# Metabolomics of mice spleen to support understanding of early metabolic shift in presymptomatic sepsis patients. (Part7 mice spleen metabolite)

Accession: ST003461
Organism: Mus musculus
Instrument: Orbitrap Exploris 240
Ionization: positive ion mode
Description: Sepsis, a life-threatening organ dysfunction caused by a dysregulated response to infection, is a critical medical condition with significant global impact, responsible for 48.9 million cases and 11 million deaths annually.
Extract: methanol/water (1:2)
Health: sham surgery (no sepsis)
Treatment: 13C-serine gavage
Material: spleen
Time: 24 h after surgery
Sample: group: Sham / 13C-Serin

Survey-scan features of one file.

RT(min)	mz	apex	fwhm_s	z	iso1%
5.62	118.086	9.3e5	112	-	-
5.62	801.653	5.8e5	3	-	-
5.62	418.230	5.7e5	3	1	17
5.62	800.851	4.3e5	3	1	65
5.62	545.307	3.6e5	3	3	83
5.62	667.877	2.3e5	3	-	-
5.62	222.149	2.2e5	4	-	-
5.62	440.212	2.1e5	3	-	-
5.62	667.711	1.8e5	3	3	93
5.62	804.055	1.7e5	3	-	-
5.62	812.034	1.4e5	3	-	-
5.63	496.256	1.2e6	3	2	46
5.63	203.139	1.1e6	3	-	-
5.63	801.251	1.0e6	3	1	7
5.63	485.359	6.3e5	3	-	-
5.63	318.166	4.1e5	3	-	-
5.63	671.135	3.5e5	3	-	-
5.63	283.129	3.3e5	3	-	-
5.63	670.884	2.0e5	3	2	124
5.63	522.304	2.0e5	3	-	-
5.63	630.007	1.7e5	3	-	-
5.63	803.854	1.6e5	3	-	-
5.63	804.255	1.5e5	3	-	-
5.63	685.642	1.4e5	3	-	-
5.63	264.159	1.3e5	3	-	-
5.65	785.647	1.6e6	3	-	-
5.65	785.446	1.5e6	3	-	-
5.65	785.848	1.1e6	4	-	-
5.65	785.246	7.4e5	3	1	44
5.65	786.049	6.2e5	3	-	-
5.65	442.199	5.1e5	3	2	41
5.65	316.212	3.5e5	3	-	-
5.65	654.706	3.1e5	3	3	79
5.65	384.685	2.9e5	3	-	-
5.65	654.874	2.5e5	3	-	-
5.65	236.092	2.4e5	3	-	-
5.65	290.171	2.3e5	3	-	-
5.65	100.076	1.8e5	37	-	-
5.65	788.451	1.7e5	3	-	-
5.65	719.861	1.7e5	3	-	-
5.65	796.430	1.6e5	3	-	-
5.65	688.643	1.5e5	3	2	135
5.65	720.006	1.5e5	4	-	-
5.65	630.130	1.5e5	2	-	-
5.65	796.632	1.4e5	3	-	-
5.66	295.129	1.5e6	3	1	15
5.66	275.100	1.3e6	3	1	12
5.66	320.182	1.1e6	3	1	15
5.66	302.196	1.0e6	3	-	-
5.66	399.266	8.9e5	3	2	43
5.66	136.076	8.1e5	3	-	-
5.66	342.164	6.9e5	3	-	-
5.66	542.837	4.0e5	3	2	51
5.66	688.894	3.0e5	3	-	-
5.66	284.161	2.3e5	3	-	-
5.66	291.074	2.1e5	3	-	-
5.67	692.044	6.5e5	3	3	108
5.67	286.176	5.2e5	3	-	-
5.67	331.234	4.6e5	3	-	-
5.67	319.140	2.8e5	3	-	-
5.67	384.722	2.3e5	2	-	-
5.67	324.192	2.1e5	3	-	-
5.67	637.821	1.4e5	3	2	67
5.68	89.060	7.6e5	4	-	-
5.68	409.208	6.6e5	3	-	-
5.68	133.086	6.3e5	4	-	-
5.68	217.105	3.7e5	3	-	-
5.68	177.112	2.5e5	3	-	-
5.68	475.312	2.1e5	3	-	-
5.68	379.209	1.7e5	3	-	-
5.68	274.176	1.5e5	3	-	-
5.69	758.241	9.7e5	3	-	-
5.69	292.133	8.9e5	3	-	-
5.69	758.040	8.9e5	3	1	7
5.69	758.441	7.1e5	3	-	-
5.69	359.240	5.6e5	3	-	-
5.69	241.116	5.6e5	3	-	-
5.69	496.628	5.2e5	3	3	69
5.69	317.210	4.9e5	3	3	55
5.69	757.839	4.5e5	3	1	39
5.69	947.549	4.1e5	3	-	-
5.69	758.641	3.7e5	3	-	-
5.69	132.102	3.5e5	7	-	-
5.69	947.298	3.4e5	3	2	72
5.69	401.287	3.3e5	3	-	-
5.69	173.128	3.0e5	3	-	-
5.69	201.123	2.6e5	3	-	-
5.69	346.137	2.3e5	3	-	-
5.69	536.804	2.3e5	4	2	57
5.69	401.240	2.2e5	3	-	-
5.69	444.293	1.8e5	3	-	-
5.69	948.050	1.8e5	3	-	-
5.69	947.047	1.7e5	3	-	-
5.69	744.437	1.4e5	3	2	76
5.70	324.155	7.9e5	3	-	-
5.70	494.746	6.5e5	3	2	48
5.70	418.907	4.0e5	3	3	63
5.72	778.651	6.9e5	3	-	-
5.72	233.149	4.4e5	3	-	-
5.72	213.160	3.7e5	3	-	-
5.72	530.282	2.5e5	3	-	-
5.72	648.876	2.5e5	3	-	-
5.72	565.260	2.0e5	3	-	-
5.72	340.184	1.8e5	3	-	-
5.72	300.192	1.4e5	4	-	-
5.73	778.450	1.0e6	3	-	-
5.73	778.249	9.5e5	3	-	-
5.73	340.198	7.4e5	3	-	-
5.73	72.081	6.6e5	3	-	-
5.73	225.121	4.4e5	3	-	-
5.73	778.049	4.4e5	3	1	49
5.73	599.677	4.4e5	3	3	99
5.73	778.852	4.3e5	3	-	-
5.73	229.118	4.2e5	3	-	-
5.73	268.127	4.0e5	3	-	-
5.73	783.844	3.3e5	4	-	-
5.73	768.040	3.1e5	4	-	-
5.73	768.240	3.0e5	4	-	-
5.73	783.644	3.0e5	4	-	-
5.73	784.046	2.7e5	3	-	-
5.73	959.798	2.6e5	3	2	80
5.73	406.274	2.6e5	3	-	-
5.73	648.709	2.6e5	3	2	50
5.73	768.441	2.5e5	3	-	-
5.73	972.560	2.5e5	4	2	74
5.73	104.071	2.4e5	3	-	-
5.73	486.733	2.2e5	3	-	-
5.73	317.161	1.7e5	3	-	-
5.73	768.641	1.6e5	3	-	-
5.73	375.224	1.6e5	3	-	-
5.73	972.308	1.6e5	3	2	184
5.73	784.245	1.5e5	5	-	-
5.73	649.043	1.5e5	5	-	-
5.73	783.445	1.4e5	3	-	-
5.73	767.840	1.3e5	4	-	-
5.73	228.134	1.3e5	3	-	-
5.75	384.772	7.6e5	3	2	53
5.75	286.176	6.0e5	3	-	-
5.75	606.991	5.3e5	3	-	-
5.75	505.226	4.6e5	3	2	45
5.75	654.029	3.3e5	3	3	109
5.75	455.747	2.9e5	3	2	50
5.75	256.850	2.7e5	2	-	-
5.75	456.762	2.4e5	4	2	47
5.75	373.281	2.1e5	4	-	-
5.75	959.548	1.7e5	3	2	173
5.75	614.319	1.5e5	3	3	155
5.76	442.267	1.3e6	3	2	52
5.76	607.327	1.2e6	3	3	82
5.76	442.518	1.1e6	3	-	-
5.76	800.260	1.0e6	3	-	-
5.76	799.459	9.8e5	3	1	68
5.76	788.450	5.8e5	3	-	-
5.76	804.055	5.5e5	3	-	-
5.76	788.249	5.5e5	3	-	-
5.76	883.527	5.2e5	3	2	73
5.76	596.681	5.0e5	3	3	103
5.76	804.255	4.5e5	3	-	-
5.76	803.854	4.4e5	3	1	27
5.76	666.717	4.3e5	3	-	-
5.76	804.456	3.4e5	3	-	-
5.76	788.650	3.3e5	4	-	-
5.76	300.202	3.1e5	3	-	-
5.76	65.559	2.4e5	3	-	-
5.76	810.842	2.3e5	3	-	-
5.76	802.663	2.2e5	3	-	-
5.76	810.442	2.1e5	3	-	-
5.76	443.019	2.1e5	3	-	-
5.76	485.236	2.1e5	3	-	-
5.76	804.656	2.1e5	3	-	-
5.76	455.997	1.9e5	3	-	-
5.76	810.242	1.7e5	3	1	61
5.76	283.175	1.7e5	3	-	-
5.76	803.653	1.6e5	4	-	-
5.76	811.044	1.5e5	3	-	-
5.76	667.051	1.5e5	4	-	-
5.77	132.958	1.2e6	86	-	-
5.77	372.170	4.2e5	3	-	-
5.77	360.870	3.7e5	3	3	42
5.77	666.551	3.4e5	4	3	101
5.77	788.851	2.9e5	3	-	-
5.77	162.076	2.9e5	3	-	-
5.77	810.643	2.7e5	3	-	-
5.77	275.124	2.3e5	3	-	-
5.77	788.049	2.3e5	3	-	-
5.77	494.264	2.0e5	5	-	-
5.77	666.384	1.8e5	3	-	-
5.77	802.463	1.5e5	3	-	-
5.77	670.213	1.4e5	3	-	-
5.78	281.150	5.6e5	3	-	-
5.78	412.219	4.5e5	3	-	-
5.78	567.293	4.0e5	3	2	50
5.78	571.314	2.7e5	4	2	63
5.78	360.213	2.2e5	3	-	-
5.78	466.751	1.4e5	3	-	-
5.79	120.081	1.4e6	2	1	13
5.79	243.134	1.1e6	3	-	-
5.79	242.150	1.1e6	3	-	-
5.79	242.100	6.3e5	3	-	-
5.79	282.142	4.5e5	4	-	-
